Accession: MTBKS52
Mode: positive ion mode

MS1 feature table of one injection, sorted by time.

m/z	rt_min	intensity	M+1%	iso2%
113.967	7.39	7.8e1	-	-
1048.495	7.39	6.1e0	-	-
1463.906	7.40	1.6e1	-	-
159.967	7.41	1.7e1	-	-
396.232	7.43	2.2e1	-	-
101.073	7.43	6.8e0	-	-
130.971	7.44	8.2e1	-	-
110.019	7.44	2.8e1	-	-
145.951	7.45	1.2e1	-	-
112.018	7.46	4.6e1	-	-
821.210	7.48	1.0e1	-	-
128.958	7.50	6.5e1	-	-
148.129	7.50	7.9e0	-	-
323.085	7.51	5.2e1	-	-
141.965	7.52	5.4e1	-	-
145.939	7.52	1.3e1	-	-
147.120	7.53	6.3e1	-	-
186.965	7.53	5.4e1	-	-
111.983	7.53	2.0e1	-	-
258.888	7.53	1.0e1	-	-
115.974	7.53	2.0e1	-	-
1704.771	7.54	1.3e1	-	-
123.117	7.55	2.2e1	-	-
186.960	7.56	3.6e1	-	-
213.153	7.59	1.0e2	-	-
362.295	7.59	5.9e1	-	-
135.121	7.59	5.2e1	-	-
121.101	7.59	1.5e1	-	-
159.119	7.59	6.5e1	19	-
267.072	7.59	6.0e1	-	-
508.383	7.59	2.8e1	-	-
117.066	7.59	9.1e0	-	-
107.087	7.60	2.5e1	-	-
109.095	7.60	1.2e1	-	-
369.197	7.61	5.2e1	-	-
259.209	7.61	3.1e1	-	-
1102.543	7.61	1.9e1	-	-
1045.659	7.61	1.3e1	-	-
112.960	7.63	1.1e1	-	-
186.964	7.64	4.4e1	-	-
110.022	7.64	2.0e1	-	-
156.985	7.64	1.5e1	-	-
102.092	7.64	9.1e0	-	-
159.975	7.65	1.1e1	-	-
109.104	7.67	2.0e1	-	-
237.152	7.69	1.2e2	-	-
162.142	7.70	8.6e1	-	-
135.118	7.70	5.5e1	-	-
750.317	7.70	4.7e1	-	-
105.075	7.70	3.5e1	-	-
107.087	7.70	1.8e1	-	-
119.088	7.70	6.9e1	-	-
133.107	7.70	6.8e1	-	-
137.135	7.70	6.1e1	-	-
280.096	7.70	3.0e1	-	-
313.283	7.70	8.1e0	-	-
309.107	7.71	2.8e1	-	-
112.017	7.73	4.6e1	-	-
110.019	7.75	2.3e1	-	-
186.962	7.75	5.1e1	-	-
130.972	7.76	7.5e1	-	-
102.089	7.79	6.1e0	-	-
139.995	7.80	3.0e1	-	-
114.076	7.80	1.1e1	-	-
112.017	7.81	5.1e1	-	-
111.984	7.82	3.6e1	-	-
143.001	7.82	9.1e0	-	-
1461.484	7.84	2.8e1	-	-
111.523	7.84	1.9e1	-	-
113.016	7.84	1.0e1	-	-
172.000	7.86	1.6e1	-	-
100.510	7.87	2.0e1	-	-
159.969	7.87	1.8e1	-	-
115.964	7.89	1.7e1	-	-
1461.986	7.90	2.2e1	-	-
186.967	7.91	5.7e1	-	-
110.013	7.91	2.0e1	-	-
679.271	7.92	3.2e1	-	-
139.022	7.92	1.3e1	-	-
532.303	7.93	4.8e1	-	-
680.268	7.93	4.6e1	-	-
642.255	7.93	1.2e1	-	-
755.158	7.93	6.1e0	-	-
257.234	7.94	9.7e1	23	-
283.247	7.94	6.7e1	-	-
159.972	7.94	1.6e1	-	-
117.924	7.94	6.1e0	-	-
513.297	7.95	5.2e1	-	-
130.969	7.96	6.6e1	-	-
299.241	7.96	4.0e1	-	-
548.290	7.97	1.7e1	-	-
1186.653	7.97	1.6e1	-	-
445.301	7.97	1.5e1	-	-
111.984	7.97	3.3e1	-	-
100.507	7.97	2.1e1	-	-
112.016	7.98	4.8e1	-	-
156.966	7.98	1.3e1	-	-
511.269	7.99	2.1e1	-	-
155.003	8.01	2.3e1	-	-
170.966	8.02	3.5e0	-	-
111.982	8.03	2.8e1	-	-
112.955	8.03	1.9e1	-	-
115.965	8.03	2.5e1	-	-
126.973	8.03	7.7e0	-	-
139.990	8.04	2.7e1	-	-
100.509	8.05	2.3e1	-	-
154.989	8.05	2.2e1	-	-
110.021	8.06	3.3e1	-	-
939.820	8.07	2.0e0	-	-
113.966	8.08	8.5e1	-	-
301.270	8.08	4.6e1	-	-
169.985	8.08	2.8e1	-	-
145.929	8.08	1.3e1	-	-
141.964	8.08	6.5e1	-	-
142.996	8.08	6.2e0	-	-
128.956	8.09	7.8e1	-	-
156.981	8.11	1.7e1	-	-
149.033	8.11	1.4e1	-	-
112.018	8.12	5.3e1	-	-
126.964	8.12	8.1e0	-	-
176.972	8.12	6.1e0	-	-
154.994	8.13	2.8e1	-	-
111.519	8.13	1.8e1	-	-
125.996	8.14	4.7e0	-	-
130.971	8.14	8.0e1	-	-
139.989	8.14	2.2e1	-	-
1469.290	8.14	7.1e0	-	-
199.178	8.15	6.1e0	-	-
114.970	8.16	1.2e1	-	-
172.000	8.18	2.1e1	-	-
258.903	8.18	1.4e1	-	-
114.072	8.19	1.3e1	-	-
114.965	8.19	1.0e1	-	-
186.960	8.20	6.0e1	-	-
110.021	8.21	3.3e1	-	-
117.932	8.21	8.0e0	-	-
159.971	8.22	1.8e1	-	-
100.011	8.23	5.1e0	-	-
266.095	8.24	6.1e0	-	-
115.966	8.24	2.6e1	-	-
130.966	8.25	6.5e1	-	-
100.507	8.27	2.3e1	-	-
113.017	8.28	9.5e0	-	-
182.988	8.29	2.4e1	-	-
228.201	8.30	4.1e1	-	-
102.029	8.30	8.8e0	-	-
1707.805	8.30	8.1e0	-	-
241.886	8.30	2.3e1	-	-
275.201	8.30	6.1e0	-	-
130.969	8.31	7.8e1	-	-
111.986	8.31	3.8e1	-	-
111.524	8.32	1.5e1	-	-
100.008	8.32	8.0e0	-	-
114.974	8.33	1.6e1	-	-
126.961	8.33	8.1e0	-	-
110.019	8.34	3.2e1	-	-
143.963	8.34	1.7e1	-	-
235.168	8.34	6.1e0	-	-
115.969	8.35	2.7e1	-	-
114.078	8.35	4.1e0	-	-
351.277	8.35	9.0e0	-	-
169.984	8.36	3.0e1	-	-
111.518	8.36	2.1e1	-	-
1707.909	8.36	6.1e0	-	-
181.126	8.37	2.0e1	-	-
1023.714	8.37	4.1e0	-	-
1025.325	8.37	4.1e0	-	-
145.934	8.39	1.7e1	-	-
114.073	8.39	8.5e0	-	-
112.018	8.40	5.8e1	-	-
182.984	8.40	2.3e1	-	-
113.015	8.40	1.3e1	-	-
485.258	8.40	5.1e0	-	-
116.973	8.40	4.1e0	-	-
112.971	8.41	1.7e1	-	-
139.022	8.41	8.4e0	-	-
137.987	8.43	1.3e1	-	-
529.281	8.44	1.1e1	-	-
113.967	8.45	8.3e1	-	-
145.927	8.46	1.1e1	-	-
117.965	8.46	1.1e1	-	-
112.980	8.46	9.3e0	-	-
148.977	8.47	4.1e0	-	-
114.969	8.48	1.5e1	-	-
498.326	8.49	7.9e0	-	-
139.991	8.50	2.7e1	-	-
142.960	8.50	1.0e1	-	-
112.523	8.52	9.6e0	-	-
311.241	8.53	7.4e0	-	-
186.965	8.54	6.1e1	-	-
141.966	8.55	8.8e1	-	-
114.967	8.55	1.3e1	-	-
115.960	8.56	2.1e1	-	-
100.512	8.57	2.6e1	-	-
1285.716	8.57	7.1e0	-	-
139.995	8.58	2.4e1	-	-
142.988	8.58	1.0e1	-	-
102.040	8.58	5.1e0	-	-
387.178	8.59	4.7e1	-	-
388.199	8.59	8.1e0	-	-
208.937	8.59	7.1e0	-	-
130.971	8.60	7.6e1	-	-
112.016	8.60	6.5e1	13	-
387.188	8.61	4.4e1	-	-
187.966	8.61	8.1e0	-	-
101.047	8.61	3.0e0	-	-
100.024	8.62	8.1e0	-	-
128.952	8.63	8.3e1	-	-
111.982	8.63	2.8e1	-	-
1464.095	8.63	1.5e1	-	-
101.069	8.63	6.1e0	-	-
171.999	8.64	2.4e1	-	-
260.883	8.66	5.1e0	-	-
115.963	8.68	2.6e1	-	-
158.004	8.68	1.4e1	-	-
160.972	8.68	3.0e0	-	-
143.959	8.70	1.8e1	-	-
114.970	8.71	1.4e1	-	-
337.278	8.71	1.0e1	-	-
113.014	8.71	8.1e0	-	-
536.342	8.72	3.6e1	-	-
169.985	8.72	2.0e1	-	-
112.522	8.72	1.3e1	-	-
207.135	8.72	8.1e0	-	-
171.996	8.73	2.3e1	-	-
102.092	8.74	5.1e0	-	-
186.962	8.75	5.4e1	-	-
117.966	8.75	1.2e1	-	-
141.963	8.79	6.4e1	-	-
110.520	8.79	7.1e0	-	-
182.983	8.81	1.8e1	-	-
102.097	8.82	1.0e1	-	-
163.099	8.82	4.1e0	-	-
111.532	8.84	7.6e0	-	-
114.066	8.84	6.1e0	-	-
155.998	8.85	4.8e0	-	-
186.961	8.85	5.6e1	-	-
111.980	8.85	3.2e1	-	-
114.969	8.85	1.0e1	-	-
147.983	8.85	5.1e0	-	-
112.961	8.86	2.0e1	-	-
171.999	8.86	1.7e1	-	-
128.955	8.87	6.7e1	-	-
115.967	8.87	3.4e1	-	-
143.962	8.87	1.8e1	-	-
141.968	8.88	8.0e1	-	-
334.230	8.88	1.3e1	-	-
534.338	8.89	1.1e1	-	-
536.342	8.90	1.6e1	-	-
241.891	8.90	2.6e1	-	-
172.964	8.90	4.1e0	-	-
111.974	8.92	1.7e1	-	-
112.969	8.92	1.7e1	-	-
139.035	8.93	8.4e0	-	-
1461.294	8.95	1.3e1	-	-
165.980	8.95	5.1e0	-	-
112.017	8.96	6.7e1	-	-
110.017	8.96	3.3e1	-	-
141.967	8.98	6.5e1	-	-
100.507	8.98	2.1e1	-	-
117.938	8.99	1.2e1	-	-
154.985	9.01	1.8e1	-	-
142.971	9.03	1.3e1	-	-
143.962	9.04	2.0e1	-	-
126.965	9.04	9.1e0	-	-
171.996	9.05	2.0e1	-	-
419.236	9.07	8.6e1	-	-
491.243	9.07	4.1e0	-	-
484.104	9.07	1.4e1	-	-
827.283	9.08	5.3e1	-	-
366.037	9.08	4.6e1	-	-
440.089	9.08	3.0e1	-	-
139.995	9.08	2.5e1	-	-
222.057	9.08	1.6e1	-	-
102.087	9.08	4.2e0	-	-
369.171	9.09	1.0e2	-	-
419.229	9.09	8.3e1	-	-
366.046	9.09	5.3e1	-	-
119.052	9.09	2.7e1	-	-
165.986	9.09	1.0e1	-	-
467.245	9.10	7.4e1	-	-
114.967	9.10	1.3e1	-	-
147.071	9.11	4.5e1	-	-
100.507	9.11	2.3e1	-	-
129.056	9.11	2.1e1	-	-
481.103	9.11	6.7e0	-	-
487.111	9.12	5.6e1	-	-
489.108	9.12	4.3e1	-	-
115.968	9.12	2.8e1	-	-
122.068	9.12	1.8e1	-	-
101.071	9.12	1.5e1	-	-
100.014	9.12	1.0e1	-	-
199.996	9.12	8.1e0	-	-
149.948	9.12	8.1e0	-	-
130.970	9.14	6.7e1	-	-
114.073	9.14	7.4e0	-	-
486.115	9.15	7.1e1	-	-
129.058	9.15	1.7e1	-	-
111.523	9.15	1.7e1	-	-
419.236	9.17	7.9e1	-	-
433.249	9.18	6.2e1	-	-
147.061	9.18	1.3e1	-	-
258.894	9.18	1.1e1	-	-
110.020	9.19	3.2e1	-	-
100.013	9.19	8.8e0	-	-
277.184	9.19	7.4e0	-	-
338.286	9.19	7.1e0	-	-
114.084	9.20	1.2e1	-	-
153.992	9.20	1.2e1	-	-
113.019	9.21	1.1e1	-	-
102.093	9.21	8.0e0	-	-
141.967	9.23	7.0e1	-	-
100.508	9.23	2.5e1	-	-
169.977	9.23	2.5e1	-	-
159.961	9.23	1.2e1	-	-
167.987	9.23	4.1e0	-	-
126.957	9.24	1.4e1	-	-
140.964	9.24	7.0e0	-	-
467.283	9.25	3.1e1	-	-
139.990	9.26	3.1e1	-	-
117.955	9.26	1.1e1	-	-
149.958	9.26	8.6e0	-	-
130.004	9.26	4.1e0	-	-
172.000	9.28	1.7e1	-	-
281.117	9.29	5.5e0	-	-
165.986	9.29	9.1e0	-	-
186.965	9.30	5.2e1	-	-
100.512	9.30	2.4e1	-	-
114.973	9.30	1.3e1	-	-
142.965	9.32	7.1e0	-	-
130.972	9.33	7.8e1	-	-
300.952	9.33	5.1e0	-	-
111.521	9.34	2.4e1	-	-
178.996	9.34	5.1e0	-	-
110.521	9.35	4.1e0	-	-
258.885	9.36	2.0e1	-	-
1461.539	9.36	1.1e1	-	-
112.519	9.37	1.7e1	-	-
139.992	9.38	3.0e1	-	-
1705.019	9.38	5.1e0	-	-
147.969	9.38	5.1e0	-	-
101.081	9.38	4.1e0	-	-
316.290	9.39	2.2e1	-	-
102.093	9.39	7.1e0	-	-
141.966	9.40	7.5e1	-	-
417.237	9.40	1.2e1	-	-
450.284	9.40	8.1e0	-	-
102.039	9.40	5.3e0	-	-
165.984	9.41	6.1e0	-	-
329.050	9.41	3.0e0	-	-
137.987	9.42	1.2e1	-	-
111.526	9.43	2.1e1	-	-
113.019	9.43	1.2e1	-	-
199.989	9.45	1.2e1	-	-
140.996	9.46	1.3e1	-	-
330.266	9.46	7.1e0	-	-
141.960	9.48	4.8e1	-	-
113.015	9.50	1.4e1	-	-
139.988	9.51	2.9e1	-	-
145.955	9.51	1.3e1	-	-
102.089	9.51	5.1e0	-	-
246.878	9.51	3.0e0	-	-
112.017	9.52	7.4e1	-	-
113.966	9.53	8.1e1	-	-
111.522	9.54	2.7e1	-	-
415.220	9.54	9.1e0	-	-
110.514	9.55	7.1e0	-	-
128.955	9.56	7.4e1	-	-
449.272	9.56	2.9e1	-	-
124.972	9.56	9.1e0	-	-
112.018	9.56	8.1e1	-	-
110.018	9.56	3.7e1	-	-
137.980	9.56	1.1e1	-	-
112.523	9.56	1.0e1	-	-
1463.908	9.57	1.0e1	-	-
186.964	9.58	6.2e1	-	-
112.959	9.58	1.2e1	-	-
171.996	9.59	1.4e1	-	-
130.971	9.60	6.8e1	-	-
467.277	9.60	2.9e1	-	-
141.966	9.62	7.6e1	-	-
139.991	9.62	3.4e1	-	-
100.508	9.62	2.6e1	-	-
241.882	9.62	2.1e1	-	-
485.289	9.62	2.0e1	-	-
143.963	9.62	1.8e1	-	-
111.981	9.64	2.5e1	-	-
169.976	9.64	2.4e1	-	-
102.093	9.64	5.1e0	-	-
101.011	9.65	5.1e0	-	-
170.984	9.66	8.1e0	-	-
114.974	9.67	1.3e1	-	-
124.964	9.67	6.1e0	-	-
169.987	9.69	2.3e1	-	-
112.961	9.70	1.5e1	-	-
113.015	9.70	1.3e1	-	-
947.900	9.70	6.7e0	-	-
433.228	9.70	5.1e0	-	-
364.124	9.72	9.1e0	-	-
115.969	9.73	2.5e1	-	-
